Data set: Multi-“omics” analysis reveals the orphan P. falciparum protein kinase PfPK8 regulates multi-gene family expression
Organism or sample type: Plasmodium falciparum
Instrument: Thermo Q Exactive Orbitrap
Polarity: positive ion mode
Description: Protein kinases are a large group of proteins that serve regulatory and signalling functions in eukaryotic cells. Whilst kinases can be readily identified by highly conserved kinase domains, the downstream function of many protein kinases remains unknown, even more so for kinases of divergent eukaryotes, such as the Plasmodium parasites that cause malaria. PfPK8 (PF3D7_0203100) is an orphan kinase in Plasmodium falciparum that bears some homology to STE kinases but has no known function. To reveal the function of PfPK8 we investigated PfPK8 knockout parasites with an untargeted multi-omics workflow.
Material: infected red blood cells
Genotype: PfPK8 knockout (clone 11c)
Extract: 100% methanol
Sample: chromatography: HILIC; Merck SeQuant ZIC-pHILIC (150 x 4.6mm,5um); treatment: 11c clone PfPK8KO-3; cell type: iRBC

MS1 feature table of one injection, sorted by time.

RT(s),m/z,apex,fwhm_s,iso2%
160,209.069,1.3e5,104,-
160,131.070,1.2e5,11,-
160,196.133,1.1e5,27,-
160,173.080,1.0e5,55,-
163,340.294,1.6e5,9,-
163,216.179,1.1e5,58,-
166,340.216,4.1e5,38,-
166,340.315,2.0e5,5,-
171,212.112,1.0e5,5,-
172,132.965,1.4e5,7,-
172,143.070,1.2e5,40,-
177,340.294,1.7e5,10,-
181,340.303,3.9e5,9,-
181,340.225,2.0e5,11,-
181,133.086,1.4e5,41,-
181,100.112,1.3e5,34,-
181,146.101,1.1e5,23,-
189,453.276,1.8e5,27,-
191,193.095,1.1e5,74,-
192,227.199,1.1e5,5,-
193,340.303,3.7e5,6,-
193,340.203,2.1e5,24,-
193,453.411,1.8e5,6,-
200,340.316,1.7e5,9,-
202,270.727,1.5e5,41,-
207,340.225,2.5e5,14,-
209,1018.801,1.2e5,6,-
209,453.291,1.1e5,10,-
209,1024.758,1.0e5,4,-
211,1034.823,1.3e5,10,-
211,88.286,1.0e5,7,-
212,87.615,2.4e5,4,-
212,87.951,1.5e5,3,-
213,413.294,1.5e5,11,-
213,85.059,1.3e5,5,-
214,85.284,3.7e5,5,-
214,990.768,1.1e5,5,-
215,270.315,3.9e5,31,-
215,87.391,1.9e5,4,-
216,795.515,3.5e5,15,-
216,90.730,2.0e5,8,-
216,820.598,1.8e5,8,-
216,93.397,1.6e5,5,-
217,804.574,3.4e5,9,-
217,803.561,2.9e5,8,-
217,735.514,2.2e5,9,-
217,823.547,2.0e5,11,-
217,806.589,1.5e5,8,-
217,90.393,1.4e5,3,-
217,86.171,1.1e5,6,-
218,597.485,8.5e5,13,-
218,88.175,6.6e5,12,-
218,85.284,6.5e5,5,-
218,751.538,5.8e5,10,-
218,800.546,5.4e5,14,-
218,623.503,3.6e5,11,-
218,770.503,2.6e5,15,-
218,825.563,2.4e5,9,-
218,564.507,2.3e5,5,-
218,90.618,2.3e5,6,-
218,88.060,2.1e5,10,-
218,790.711,2.7e5,9,-
218,788.694,2.1e5,4,-
219,745.500,1.0e6,11,-
219,797.531,8.3e5,15,-
219,589.518,4.9e5,14,-
219,90.506,4.9e5,8,-
219,651.533,4.2e5,11,-
219,85.060,3.6e5,9,-
219,587.503,2.5e5,11,-
219,1016.787,2.2e5,9,-
219,87.503,1.9e5,11,-
219,86.172,1.1e5,6,-
220,87.616,1.1e6,15,-
220,627.532,9.0e5,13,-
220,769.500,6.3e5,9,-
220,87.951,6.2e5,14,-
220,802.559,6.2e5,16,-
220,697.541,5.6e5,19,-
220,87.727,5.1e5,11,-
220,87.392,4.1e5,7,-
220,828.574,3.7e5,9,-
220,88.287,3.6e5,16,-
220,90.394,2.7e5,12,-
220,85.396,2.3e5,8,-
220,629.548,2.3e5,13,-
220,796.522,2.0e5,13,-
220,550.491,2.0e5,10,-
221,877.802,2.9e5,13,-
221,824.546,2.7e5,12,-
221,721.499,2.5e5,7,-
221,797.597,1.9e5,11,-
222,591.534,6.5e5,18,-
222,799.543,5.8e5,14,-
222,782.499,3.3e5,14,-
222,1024.755,2.3e5,8,-
223,1006.791,3.4e5,17,-
223,827.562,2.4e5,8,-
223,100.913,2.2e5,7,-
223,90.058,2.0e5,10,-
224,1028.786,1.0e6,13,-
224,902.574,9.5e5,12,-
224,579.525,9.2e5,13,-
224,930.605,8.1e5,14,-
224,808.511,7.3e5,13,-
224,852.558,7.0e5,7,-
224,549.487,6.6e5,13,-
224,90.282,5.2e5,13,-
224,563.503,4.4e5,12,-
224,87.392,4.3e5,6,-
224,653.549,3.9e5,19,-
224,1000.753,3.9e5,5,-
224,877.561,3.8e5,7,-
224,598.491,3.4e5,14,-
224,736.513,3.1e5,9,-
224,1018.799,1.5e5,10,-
224,88.399,1.5e5,14,-
225,1002.770,7.0e5,11,-
225,1056.817,6.2e5,9,-
225,1058.833,5.9e5,11,-
225,1052.786,4.9e5,12,-
225,897.184,4.6e5,8,-
225,1044.222,3.9e5,10,-
225,1210.813,2.6e5,5,-
225,101.137,1.9e5,14,-
226,924.281,1.0e6,13,82
226,1194.818,9.8e5,9,21
226,92.691,6.8e5,5,-
226,1026.770,5.4e5,10,-
226,1054.801,5.4e5,9,-
226,790.248,5.3e5,5,79
226,1000.288,5.0e5,5,-
226,92.802,4.5e5,11,-
226,758.496,3.7e5,9,-
226,1060.843,3.4e5,8,-
226,92.912,2.1e5,7,-
227,1060.275,1.0e6,5,-
227,680.471,9.8e5,9,-
227,894.184,9.4e5,10,-
227,895.184,8.7e5,10,-
227,622.541,8.6e5,13,-
227,865.579,7.8e5,13,-
227,691.178,7.5e5,9,-
227,657.527,7.0e5,5,-
227,664.455,6.8e5,5,-
227,761.521,6.8e5,15,-
227,337.274,6.7e5,13,-
227,998.295,6.5e5,10,-
227,876.558,6.2e5,9,-
227,834.526,5.3e5,15,-
227,1072.307,5.1e5,6,-
227,864.264,5.0e5,6,-
227,596.526,4.5e5,10,-
227,646.540,4.4e5,5,-
227,717.228,4.4e5,5,-
227,631.512,4.2e5,10,-
227,665.588,4.1e5,10,-
227,87.727,4.0e5,3,-
227,996.307,3.8e5,10,-
227,690.597,3.7e5,9,-
227,850.544,3.6e5,4,-
227,551.503,3.6e5,12,-
227,861.547,3.5e5,6,-
227,101.026,3.5e5,10,-
227,868.588,3.3e5,9,-
228,968.205,8.6e5,10,66
228,582.508,6.1e5,7,-
228,692.522,6.0e5,13,-
228,778.235,5.2e5,8,-
228,1043.224,5.1e5,11,-
228,1042.223,4.6e5,11,-
228,1147.321,2.1e5,7,-
229,629.209,7.0e5,8,-
229,598.110,4.2e5,10,-
230,703.228,9.4e5,11,-
230,627.176,9.1e5,9,-
230,681.479,8.7e5,12,-
230,922.288,7.5e5,14,-
230,700.185,6.2e5,5,-
230,569.192,5.6e5,6,-
230,1061.268,5.2e5,5,-
230,566.211,4.9e5,9,-
230,322.078,4.7e5,7,-
230,884.608,4.6e5,9,-
230,1074.304,4.6e5,7,-
230,846.751,4.5e5,11,-
230,314.277,4.5e5,7,-
230,683.543,2.1e5,7,-
230,554.196,1.1e6,13,-
230,1133.295,9.0e5,24,-
230,642.210,8.5e5,15,-
230,716.229,7.9e5,10,-
230,596.168,7.0e5,8,-
230,348.290,4.5e5,8,-
230,848.768,3.8e5,10,-
230,620.526,3.5e5,9,-
231,875.788,7.9e5,13,-
231,987.253,7.4e5,8,-
231,873.772,6.7e5,7,-
231,673.130,6.3e5,10,-
